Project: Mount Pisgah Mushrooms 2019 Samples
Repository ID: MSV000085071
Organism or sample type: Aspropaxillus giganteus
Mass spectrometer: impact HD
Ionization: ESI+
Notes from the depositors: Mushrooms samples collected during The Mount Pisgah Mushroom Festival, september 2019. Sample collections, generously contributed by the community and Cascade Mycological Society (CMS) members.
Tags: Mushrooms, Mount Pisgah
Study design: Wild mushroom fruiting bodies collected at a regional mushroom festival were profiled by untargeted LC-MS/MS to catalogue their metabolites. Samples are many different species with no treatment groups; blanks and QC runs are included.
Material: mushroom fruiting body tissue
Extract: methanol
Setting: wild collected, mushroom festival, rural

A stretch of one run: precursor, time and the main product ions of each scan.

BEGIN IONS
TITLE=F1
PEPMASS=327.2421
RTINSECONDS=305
95.0552 100
123.0537 41
139.0864 31
141.0660 25
81.0377 23
137.0706 21
93.0395 14
155.0822 13
119.0581 12
97.0715 12
109.0726 11
147.0926 10
165.1047 9
105.0406 9
96.0587 9
121.0739 8
91.0241 7
79.0218 6
107.0562 6
133.0751 6
97.0351 5
67.0199 4
END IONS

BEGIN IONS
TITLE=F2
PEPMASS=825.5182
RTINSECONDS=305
349.2254 100
499.2633 68
500.2660 20
350.2288 20
351.2385 10
367.1799 7
397.1919 7
501.2693 4
393.2545 4
313.1685 3
343.2141 2
483.3040 2
484.3070 2
361.2246 2
321.2322 2
368.1840 1
398.1945 1
352.2451 1
347.2091 1
457.2271 1
314.1703 1
778.5777 1
END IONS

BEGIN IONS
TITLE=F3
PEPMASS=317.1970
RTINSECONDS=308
317.1965 100
179.1219 52
123.0534 29
265.1656 15
135.0542 6
109.0368 6
95.0547 4
315.1817 3
107.0573 2
147.0930 2
193.1388 2
149.0733 2
137.0699 2
105.0405 2
133.0757 2
303.2212 2
109.0745 1
145.0745 1
93.0384 1
135.0912 1
159.0928 1
177.1067 1
END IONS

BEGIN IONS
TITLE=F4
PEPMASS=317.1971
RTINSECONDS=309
317.1971 100
179.1212 70
123.0532 38
265.1659 23
135.0540 11
109.0364 6
93.0395 6
95.0551 6
121.0756 5
137.0695 4
107.0567 4
147.0918 3
191.1244 3
105.0421 3
135.0928 3
149.0712 3
152.0454 3
175.1275 3
110.9480 2
136.0615 2
79.0210 2
193.1393 2
END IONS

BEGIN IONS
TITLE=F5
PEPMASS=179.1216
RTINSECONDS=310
91.0228 100
107.0211 47
95.0549 46
79.0218 43
81.0365 42
93.0381 36
95.0192 30
67.0197 27
77.0051 26
119.0590 26
97.0339 23
179.1223 22
83.0187 22
109.0362 22
120.0533 21
177.1053 19
105.0168 19
105.0398 19
117.0417 17
108.0235 14
121.0722 14
81.0009 13
END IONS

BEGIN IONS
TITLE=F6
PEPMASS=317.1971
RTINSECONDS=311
317.1972 100
179.1217 35
123.0539 16
265.1641 10
135.0541 6
107.0573 3
95.0551 2
119.0582 2
133.0757 2
109.0352 2
91.0257 2
161.1112 2
147.0931 2
149.0707 2
151.0876 2
147.0546 2
274.2023 2
193.1381 2
145.0756 2
93.0386 2
177.1025 1
136.0638 1
END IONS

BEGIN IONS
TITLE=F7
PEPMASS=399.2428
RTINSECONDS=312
199.0533 100
98.9546 55
142.9857 37
101.0664 34
124.9730 21
299.1482 19
83.0535 10
200.0563 6
243.0820 5
102.0694 3
300.1525 3
135.0914 2
87.0136 2
225.0708 2
277.1994 2
261.2087 2
93.0393 2
95.0538 2
147.0940 2
397.2706 2
109.0724 2
81.0378 2
END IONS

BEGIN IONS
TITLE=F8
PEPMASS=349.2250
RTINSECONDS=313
349.2246 100
95.0561 2
135.0909 2
165.0676 2
347.2072 2
133.0753 2
83.0532 2
135.0557 2
319.2142 2
107.0561 1
280.2228 1
149.0715 1
91.0236 1
177.1043 1
209.0977 1
109.0742 1
131.0620 1
173.1143 1
147.0915 1
151.0878 1
81.0375 1
217.1270 1
END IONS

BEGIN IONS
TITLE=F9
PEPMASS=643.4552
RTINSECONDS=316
349.2248 100
351.2399 21
350.2284 19
317.1971 12
347.2100 7
353.2564 5
345.1920 5
352.2422 4
318.2000 3
319.2130 2
346.1961 2
348.2128 1
277.2032 1
END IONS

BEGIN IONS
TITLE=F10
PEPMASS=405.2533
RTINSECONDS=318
341.1981 100
342.2011 21
405.2543 21
373.2256 20
389.2761 18
374.2305 5
321.2211 4
390.2779 3
343.2050 3
319.2133 3
358.2018 2
236.1387 2
320.2189 2
229.1029 1
235.1320 1
353.2509 1
253.1450 1
209.1135 1
263.1627 1
195.0955 1
403.2392 1
END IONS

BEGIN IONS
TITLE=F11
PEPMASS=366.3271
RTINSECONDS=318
307.2506 100
308.2538 21
366.3273 17
95.0557 14
109.0724 9
81.0376 9
107.0568 5
364.2380 4
133.0762 3
121.0739 3
137.0702 3
97.0707 3
166.0632 3
123.0900 3
149.1084 3
206.1720 3
135.0913 3
93.0384 3
79.0220 2
348.2437 2
123.0533 2
222.1299 2
END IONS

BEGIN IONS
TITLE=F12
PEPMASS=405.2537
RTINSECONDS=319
341.1981 100
389.2750 25
342.2014 21
373.2258 19
405.2536 19
374.2289 5
390.2758 4
321.2219 4
343.2087 3
319.2137 3
209.1119 3
183.0949 2
157.0781 2
93.0382 2
236.1403 2
197.1117 2
107.0574 2
235.1323 2
353.2479 2
340.2538 2
195.0969 2
391.2890 2
END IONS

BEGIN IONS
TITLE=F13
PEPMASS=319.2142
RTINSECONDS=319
179.1217 100
135.0543 42
123.0539 39
319.2139 29
265.1639 27
177.1055 16
179.0855 14
109.0359 10
317.1961 9
180.1240 8
149.0724 7
161.0724 6
303.2174 5
93.0394 5
107.0569 5
136.0584 5
193.1394 5
121.0730 4
133.0749 4
109.0724 4
191.1216 4
178.1100 3
END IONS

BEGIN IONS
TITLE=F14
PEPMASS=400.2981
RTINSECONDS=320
319.2151 100
351.2426 33
320.2180 20
177.1058 14
209.1339 10
352.2474 8
165.0681 8
263.1493 7
135.0546 7
181.1378 6
137.0705 6
333.2303 5
155.0828 5
295.1761 4
107.0571 4
191.1237 4
95.0556 4
93.0386 4
109.0722 4
277.1664 4
356.2476 4
173.0740 3
END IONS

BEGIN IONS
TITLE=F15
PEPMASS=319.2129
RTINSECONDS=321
179.1218 100
319.2127 90
123.0536 47
265.1651 29
135.0549 26
177.1058 12
109.0358 9
95.0547 9
180.1245 7
107.0563 7
303.2177 6
149.0710 6
317.1955 6
119.0583 5
121.0737 4
131.0584 4
159.0924 4
133.0750 4
193.1376 4
173.1105 4
81.0365 4
137.0701 4
END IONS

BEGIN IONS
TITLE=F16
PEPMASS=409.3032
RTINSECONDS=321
391.2917 100
409.3018 98
267.1591 90
197.1128 87
183.0958 87
145.0767 75
157.0775 74
185.1111 73
131.0598 72
211.1300 71
223.1304 68
173.0747 65
195.0973 65
237.1472 59
143.0612 59
169.0790 52
363.2954 52
209.1140 50
225.1096 50
265.1450 45
227.1252 45
235.1321 43
END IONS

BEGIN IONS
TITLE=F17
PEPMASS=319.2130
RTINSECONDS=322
319.2130 100
179.1219 81
135.0550 80
123.0537 40
177.1067 31
265.1656 24
161.0734 12
109.0366 12
149.0723 9
136.0597 9
263.1489 8
191.1247 6
180.1246 6
81.0381 6
119.0584 6
133.0751 6
107.0569 5
121.0748 5
95.0538 5
93.0393 4
137.0701 4
124.0558 4
END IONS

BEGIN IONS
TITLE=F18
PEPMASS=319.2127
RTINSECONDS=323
179.1214 100
123.0534 60
319.2134 43
265.1649 35
135.0539 18
109.0356 10
235.1494 7
180.1261 7
193.1367 7
137.0702 6
119.0562 6
124.0561 5
109.0718 5
303.2202 5
95.0548 4
136.0578 4
177.1073 3
93.0383 3
163.1235 3
133.0769 3
151.0511 3
123.0893 3
END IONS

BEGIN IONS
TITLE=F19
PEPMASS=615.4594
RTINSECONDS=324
319.2128 100
320.2162 20
317.1972 13
321.2217 3
318.1994 2
353.1903 2
613.3760 1
END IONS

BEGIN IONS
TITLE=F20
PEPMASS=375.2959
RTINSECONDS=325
375.2956 100
250.1546 73
249.1479 73
235.1310 60
251.1623 42
209.1133 33
157.0778 32
223.1304 25
195.0964 25
208.1051 18
234.1228 17
236.1361 15
211.1279 15
221.1141 14
197.1126 14
207.0979 12
222.1215 10
183.0956 9
69.0356 9
210.1185 8
252.1669 8
196.1026 7
END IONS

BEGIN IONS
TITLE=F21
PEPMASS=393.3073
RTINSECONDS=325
249.1482 100
375.2954 89
250.1547 83
251.1622 57
157.0778 55
235.1314 55
209.1134 43
195.0971 37
223.1301 36
376.2989 25
234.1230 22
359.2100 22
211.1296 20
221.1139 19
208.1055 18
207.0977 18
197.1121 17
236.1364 16
175.0905 14
222.1216 13
183.0953 13
210.1182 12
END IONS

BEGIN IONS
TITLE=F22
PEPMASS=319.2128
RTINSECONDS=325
179.1215 100
123.0536 46
265.1644 34
319.2129 22
135.0549 17
180.1253 8
109.0360 7
95.0551 6
303.2199 6
121.0749 5
119.0579 4
133.0758 3
145.0762 3
137.0701 3
105.0422 3
247.1528 3
124.0569 3
93.0400 3
79.0213 3
107.0567 3
266.1710 3
175.0903 3
END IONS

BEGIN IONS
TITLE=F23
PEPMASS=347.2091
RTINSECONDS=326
347.2086 100
107.0567 2
179.1182 2
95.0560 2
121.0730 2
93.0378 2
135.0541 2
79.0229 2
345.1866 1
237.0887 1
149.0725 1
125.0694 1
91.0240 1
83.0547 1
175.1005 1
123.0917 1
330.2521 1
147.0916 1
117.0408 1
109.0403 1
169.0770 1
233.0594 1
END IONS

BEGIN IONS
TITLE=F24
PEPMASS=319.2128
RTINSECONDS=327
179.1214 100
123.0533 41
265.1641 24
319.2124 18
135.0545 15
109.0349 9
180.1247 6
177.0690 4
279.1807 4
133.0752 4
177.1057 4
107.0562 4
205.1022 3
105.0414 3
95.0550 3
159.0941 3
93.0392 3
163.0914 3
317.1969 3
192.1249 3
121.0749 3
157.0787 3
END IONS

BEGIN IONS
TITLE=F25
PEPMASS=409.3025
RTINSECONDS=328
409.3036 100
131.0591 74
145.0768 67
237.1472 64
183.0959 62
197.1124 62
363.2949 60
195.0963 59
185.1121 57
391.2913 54
223.1305 47
239.1624 45
235.1314 44
159.0935 44
157.0773 44
238.1526 43
209.1139 43
143.0607 43
381.3063 40
265.1442 37
211.1292 37
199.1294 36
END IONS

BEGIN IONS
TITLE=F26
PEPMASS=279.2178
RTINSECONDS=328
95.0553 100
81.0372 68
67.0199 37
109.0722 32
93.0391 29
107.0561 25
135.0913 23
79.0225 20
121.0729 20
131.0582 16
133.0750 16
145.0771 15
149.1089 10
173.1104 9
147.0933 9
159.0930 9
91.0223 8
96.0580 7
105.0413 7
117.0421 6
135.0553 6
119.0581 6
END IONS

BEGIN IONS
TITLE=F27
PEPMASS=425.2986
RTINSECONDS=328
145.0774 100
381.3068 88
239.1640 87
185.1108 70
183.0950 70
197.1125 67
409.3010 66
199.1283 65
237.1459 65
425.2991 63
157.0769 60
143.0606 58
227.1245 58
173.0745 56
391.2924 55
209.1126 52
255.1593 51
238.1539 50
119.0579 49
131.0593 49
159.0933 49
265.1450 49
END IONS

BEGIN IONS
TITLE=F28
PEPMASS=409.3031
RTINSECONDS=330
183.0957 100
409.3036 92
145.0765 90
197.1127 89
157.0773 83
391.2916 82
131.0596 78
185.1115 76
363.2956 74
195.0970 70
237.1463 63
211.1292 61
171.0947 59
209.1135 57
223.1304 55
169.0784 54
238.1533 54
133.0749 52
143.0616 52
159.0940 50
239.1625 47
155.0616 44
END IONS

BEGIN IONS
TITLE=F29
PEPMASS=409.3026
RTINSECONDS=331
157.0774 100
197.1133 90
145.0768 86
183.0965 84
223.1302 79
391.2893 77
409.3025 68
131.0599 67
209.1142 66
199.1283 64
173.0749 58
185.1129 54
195.0959 54
95.0547 53
247.1320 53
363.2964 53
133.0751 51
107.0570 49
169.0795 49
215.1235 46
143.0607 45
265.1427 45
END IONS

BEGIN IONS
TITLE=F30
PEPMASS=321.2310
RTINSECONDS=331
179.1218 100
123.0531 47
265.1653 38
321.2308 31
180.1253 15
135.0549 11
109.0354 9
266.1700 6
137.0719 5
119.0580 5
193.1397 4
177.1049 4
303.2209 4
107.0574 4
95.0562 4
81.0362 4
109.0722 4
121.0733 3
93.0391 3
193.1031 3
165.1046 3
124.0561 3
END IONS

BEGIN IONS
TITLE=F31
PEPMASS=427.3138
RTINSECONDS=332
215.1246 100
197.1121 58
213.1097 54
173.0733 49
157.0781 47
199.1277 45
145.0772 44
409.3039 43
159.0941 42
95.0546 42
425.2957 35
147.0929 35
133.0748 34
81.0377 33
267.1595 32
149.0826 30
187.0913 30
119.0575 30
175.0887 29
161.1105 28
171.0955 28
105.0408 26
END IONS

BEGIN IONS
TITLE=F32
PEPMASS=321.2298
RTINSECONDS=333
179.1216 100
123.0539 56
321.2303 41
265.1646 37
135.0550 21
180.1244 12
109.0352 9
177.1059 8
266.1682 7
193.1026 6
107.0567 5
124.0578 5
149.0710 5
243.1568 5
137.0696 5
165.1042 5
319.2141 4
193.1384 4
119.0570 4
303.2175 4
79.0213 4
159.0939 4
END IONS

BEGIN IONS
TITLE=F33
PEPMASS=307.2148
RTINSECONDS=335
109.0363 100
251.1482 30
307.2141 19
289.2027 11
95.0556 10
123.0537 9
121.0379 7
149.0717 7
110.0400 7
95.0186 7
93.0390 6
165.1044 6
107.0567 6
81.0371 6
233.1376 6
135.0545 5
105.0406 5
121.0737 5
163.0887 5
147.0923 5
145.0762 5
119.0583 5
END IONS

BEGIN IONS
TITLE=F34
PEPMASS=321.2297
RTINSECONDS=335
179.1218 100
321.2307 85
123.0535 64
265.1645 41
135.0551 32
109.0361 26
177.1059 13
180.1252 12
95.0547 10
119.0576 8
319.2129 7
149.0723 7
107.0565 6
161.0747 6
266.1673 6
165.1040 6
93.0394 6
83.0534 5
137.0705 5
121.0730 5
136.0592 5
124.0582 4
END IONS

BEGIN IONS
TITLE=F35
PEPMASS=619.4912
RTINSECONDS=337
321.2288 100
322.2320 21
540.0052 9
319.2123 6
558.0149 3
477.9843 3
323.2342 2
475.9906 2
393.9634 1
320.2150 1
415.9669 1
455.9823 1
413.9673 1
END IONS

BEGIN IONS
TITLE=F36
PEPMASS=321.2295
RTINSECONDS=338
179.1218 100
123.0532 47
321.2300 38
265.1651 32
180.1257 12
135.0552 11
109.0355 8
151.0256 6
303.2177 5
95.0546 5
107.0570 4
266.1691 4
177.1069 4
119.0582 4
137.0700 4
121.0753 3
133.0734 3
193.1366 3
93.0399 3
124.0564 3
81.0394 3
147.0921 3
END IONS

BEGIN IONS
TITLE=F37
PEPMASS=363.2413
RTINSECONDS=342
363.2403 100
236.1391 3
173.1127 2
105.0416 2
81.0390 2
107.0199 2
93.0386 2
316.2485 2
361.2212 2
361.2621 2
305.2368 2
123.0908 1
122.0752 1
237.1502 1
139.0853 1
121.0711 1
121.0365 1
280.2244 1
END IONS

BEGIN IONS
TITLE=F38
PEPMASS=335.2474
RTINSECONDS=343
179.1217 100
123.0533 49
149.1083 43
335.2471 34
107.0561 24
93.0392 18
121.0740 16
180.1255 15
95.0553 15
279.1817 11
147.0923 10
109.0360 10
135.0907 9
119.0585 9
145.0765 8
135.0546 8
173.0748 8
81.0377 7
133.0751 7
191.0863 7
109.0717 7
131.0594 7
END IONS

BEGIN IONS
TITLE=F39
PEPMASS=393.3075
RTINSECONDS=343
249.1477 100
375.2962 88
250.1548 86
235.1311 62
251.1622 56
157.0777 52
209.1134 39
223.1304 35
195.0964 31
376.2994 27
234.1239 22
207.0981 21
236.1357 19
221.1142 18
211.1289 18
208.1051 18
197.1120 16
210.1192 15
222.1215 14
183.0955 13
69.0357 13
175.0902 12
END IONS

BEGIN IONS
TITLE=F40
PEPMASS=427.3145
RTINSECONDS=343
391.2915 100
145.0772 68
173.0742 67
237.1471 59
267.1580 56
363.2920 55
157.0778 52
183.0868 52
238.1548 51
255.1586 50
227.1255 46
381.3076 46
211.1290 45
197.1135 45
209.1138 44
147.0912 44
409.3032 41
133.0751 41
285.1710 41
239.1611 39
161.0725 39
241.1424 39
END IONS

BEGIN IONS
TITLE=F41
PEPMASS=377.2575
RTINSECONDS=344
377.2576 100
375.2954 67
250.1554 55
235.1318 49
249.1480 48
209.1129 30
251.1628 29
157.0782 29
195.0974 25
223.1297 24
221.1138 16
208.1054 16
236.1367 16
211.1280 16
197.1115 14
234.1245 14
222.1215 10
207.0998 9
183.0964 9
319.1853 8
196.1022 8
181.0795 8
END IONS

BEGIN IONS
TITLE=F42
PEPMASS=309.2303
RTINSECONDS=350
81.0010 100
151.0875 99
277.2018 82
95.0186 72
93.0390 67
133.0752 66
165.1051 59
81.0371 57
107.0565 51
105.0402 47
147.0924 46
79.0219 44
91.0235 42
95.0553 39
119.0580 38
109.0722 35
161.1103 34
83.0168 31
125.0692 31
121.0738 28
135.0907 23
249.2061 20
END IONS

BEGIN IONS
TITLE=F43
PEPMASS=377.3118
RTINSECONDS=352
157.0778 100
377.3115 78
159.0934 57
149.1082 14
158.0812 14
171.0944 10
142.0523 8
251.1649 8
253.1784 7
197.1125 7
107.0562 7
160.0975 6
93.0395 5
252.1698 5
211.1292 5
237.1478 5
183.0951 4
95.0547 4
109.0734 4
185.1117 4
135.0906 4
223.1309 3
END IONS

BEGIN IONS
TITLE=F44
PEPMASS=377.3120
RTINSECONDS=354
157.0778 100
159.0938 48
377.3112 47
375.2956 38
249.1491 35
250.1550 32
251.1628 30
235.1315 24
209.1144 18
158.0814 16
223.1297 15
195.0972 15
211.1290 11
252.1698 11
197.1129 10
171.0945 10
237.1474 9
183.0958 9
149.1087 9
221.1150 8
236.1368 8
234.1225 8
END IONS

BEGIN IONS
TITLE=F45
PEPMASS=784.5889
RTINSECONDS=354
184.0524 100
405.2902 24
599.5033 17
784.5906 7
600.5063 6
185.0559 6
406.2941 4
603.5330 2
337.2628 2
124.9737 2
601.5098 2
263.2233 1
782.5691 1
86.0652 1
END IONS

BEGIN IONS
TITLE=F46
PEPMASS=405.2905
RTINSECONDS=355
405.2904 100
363.2968 12
237.1479 8
391.2906 7
197.1145 6
195.0957 6
223.1288 5
238.1556 5
157.0815 5
183.0941 4
283.1554 4
95.0544 4
185.1110 3
209.1132 3
196.1070 3
211.1280 3
256.1692 3
267.1631 3
239.1276 3
266.1530 3
381.3027 3
239.1632 3
END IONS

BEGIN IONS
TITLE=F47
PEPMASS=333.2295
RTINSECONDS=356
333.2288 100
331.2143 16
95.0558 9
109.0710 6
123.0494 6
179.1243 5
121.0738 5
145.0782 4
147.0922 3
135.0546 3
161.0371 3
293.1619 3
93.0384 2
109.0377 2
END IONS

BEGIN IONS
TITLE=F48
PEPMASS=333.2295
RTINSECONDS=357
333.2280 100
179.1212 12
331.2096 11
135.0549 11
95.0543 11
313.2607 6
177.1078 6
109.0697 6
67.0200 4
123.0880 4
81.0376 4
133.0722 4
136.0606 3
123.0556 3
209.1103 3
111.0529 3
121.0719 3
191.1214 3
257.2321 3
149.0727 3
97.0697 3
121.0355 3
END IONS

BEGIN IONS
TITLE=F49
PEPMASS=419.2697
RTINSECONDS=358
419.2688 100
387.2427 35
355.2151 10
388.2470 7
389.2539 6
357.2293 4
140.0428 3
335.2398 3
333.2303 3
417.2510 3
154.9872 2
334.2375 2
390.2606 2
329.1628 2
376.2791 2
337.1970 2
358.2267 2
417.3099 2
109.0729 2
177.1095 1
135.0916 1
321.1328 1
END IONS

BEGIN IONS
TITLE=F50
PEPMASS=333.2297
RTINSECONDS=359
333.2296 100
135.0539 30
177.1053 22
331.2087 15
161.0721 8
123.0520 6
179.1209 6
149.0703 5
95.0556 5
107.0568 4
133.0768 4
301.2048 4
149.1113 4
67.0183 4
203.0827 4
187.1265 4
109.0350 3
209.1142 3
106.0427 3
185.1122 3
130.0608 3
147.0946 3
END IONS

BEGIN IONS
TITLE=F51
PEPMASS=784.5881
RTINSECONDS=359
184.0524 100
599.5021 17
781.5577 12
146.9576 10
784.5876 8
598.4881 8
722.4854 7
600.5046 7
451.3127 7
185.0559 6
576.5046 4
597.4869 3
782.5630 3
603.5349 3
343.2146 2
501.2564 2
86.0645 2
353.2567 2
452.3172 2
721.4791 2
124.9729 2
263.2222 2
END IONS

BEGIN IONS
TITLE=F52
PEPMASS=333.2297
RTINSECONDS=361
333.2293 100
135.0557 11
179.1224 9
123.0541 5
149.0724 4
177.1067 4
331.2142 3
136.0584 2
135.0912 2
164.9737 2
95.0530 2
147.0886 2
161.1103 2
81.0369 2
105.0398 2
152.9692 2
173.1097 2
184.9880 2
331.1684 2
303.2153 2
179.0560 1
191.1201 1
END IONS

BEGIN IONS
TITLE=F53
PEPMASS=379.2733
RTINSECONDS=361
379.2730 100
157.0770 54
377.3105 22
159.0935 18
197.1126 17
211.1283 16
183.0947 14
100.0450 11
225.1440 9
252.1712 8
251.1603 8
195.0974 7
81.0377 7
155.0634 7
158.0818 7
239.1654 6
250.1537 6
198.1167 6
185.1103 6
209.1120 5
169.0781 5
145.0777 5
END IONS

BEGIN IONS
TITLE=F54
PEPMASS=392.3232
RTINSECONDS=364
392.3228 100
375.2953 38
249.1485 24
172.0901 21
250.1552 18
235.1326 11
251.1615 10
157.0777 9
376.2978 9
209.1138 9
223.1299 8
183.0954 5
174.1067 5
252.1595 4
173.0967 4
236.1399 4
197.1134 4
155.0629 4
234.1232 4
221.1126 4
208.1066 4
225.1445 4
END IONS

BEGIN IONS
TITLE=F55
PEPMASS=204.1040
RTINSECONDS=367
158.0940 100
98.0662 41
102.0259 13
69.0363 6
116.0412 5
88.0098 5
84.9964 5
99.0683 4
93.0411 3
119.0588 3
74.0285 2
159.0999 2
END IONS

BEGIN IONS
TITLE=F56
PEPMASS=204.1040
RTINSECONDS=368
158.0945 100
98.0662 30
116.0431 10
88.0079 8
102.0250 8
101.0663 6
159.0968 6
99.0709 5
146.0405 5
69.0354 4
77.0059 4
90.0238 3
116.0778 3
70.0315 3
118.0403 3
85.0027 3
143.0605 3
END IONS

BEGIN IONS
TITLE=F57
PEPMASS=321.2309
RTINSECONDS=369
179.1215 100
123.0535 41
321.2294 32
265.1643 31
135.0548 9
180.1261 8
109.0371 7
303.2162 6
137.0722 6
95.0546 6
266.1712 5
121.0738 4
111.0533 4
135.0922 4
133.0734 3
177.1051 3
167.1198 3
107.0546 3
191.1213 3
124.0571 3
261.2067 3
81.0374 3
END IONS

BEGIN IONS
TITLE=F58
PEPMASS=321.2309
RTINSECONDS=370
179.1217 100
123.0529 43
321.2305 32
265.1654 25
135.0554 14
180.1250 13
109.0369 9
95.0554 6
303.2178 6
177.1056 6
124.0569 5
119.0576 4
266.1671 4
193.1376 4
165.1046 4
319.2143 4
137.0708 3
161.1082 3
135.0920 3
145.0760 3
121.0729 3
131.0598 2
END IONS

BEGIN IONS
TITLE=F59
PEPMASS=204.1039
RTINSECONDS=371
158.0945 100
98.0661 36
102.0249 13
159.0974 11
88.0068 7
70.0338 4
96.0499 4
156.0797 4
144.0761 4
90.0225 3
159.0653 3
119.0378 3
69.0342 3
91.0232 3
79.0232 3
END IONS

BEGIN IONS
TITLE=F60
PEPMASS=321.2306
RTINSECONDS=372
179.1215 100
123.0533 55
265.1643 32
321.2303 31
109.0363 14
180.1255 11
135.0539 8
145.0751 5
266.1684 5
193.1375 4
93.0391 4
124.0576 4
95.0550 4
121.0726 4
137.0727 3
159.0922 3
81.0371 3
177.1059 3
107.0563 3
133.0756 3
139.0899 3
165.1038 3
END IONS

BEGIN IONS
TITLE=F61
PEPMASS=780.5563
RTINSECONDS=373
184.0524 100
780.5549 24
146.9574 22
597.4847 19
721.4806 15
599.5019 8
575.5021 8
598.4888 8
722.4828 7
185.0554 4
86.0646 4
576.5074 3
600.5060 2
321.2297 2
723.4869 2
447.2823 2
465.2315 1
124.9726 1
685.5015 1
263.2213 1
END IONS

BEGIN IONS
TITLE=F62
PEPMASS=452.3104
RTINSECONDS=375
452.3094 100
406.3035 95
407.3042 18
450.3656 11
337.2667 9
388.2850 7
408.3129 6
130.0390 5
449.2847 5
450.3170 5
304.2568 5
154.9850 4
106.0353 4
140.0455 3
131.0237 3
389.2997 3
95.0551 3
123.0911 3
161.0741 3
222.0867 3
112.0078 3
81.0379 3
END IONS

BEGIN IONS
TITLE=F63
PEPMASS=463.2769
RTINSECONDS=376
463.2769 100
355.2156 39
356.2181 7
373.2264 2
131.0197 2
461.3364 1
357.2214 1
374.2299 1
461.2609 1
355.1674 1
418.3062 1
END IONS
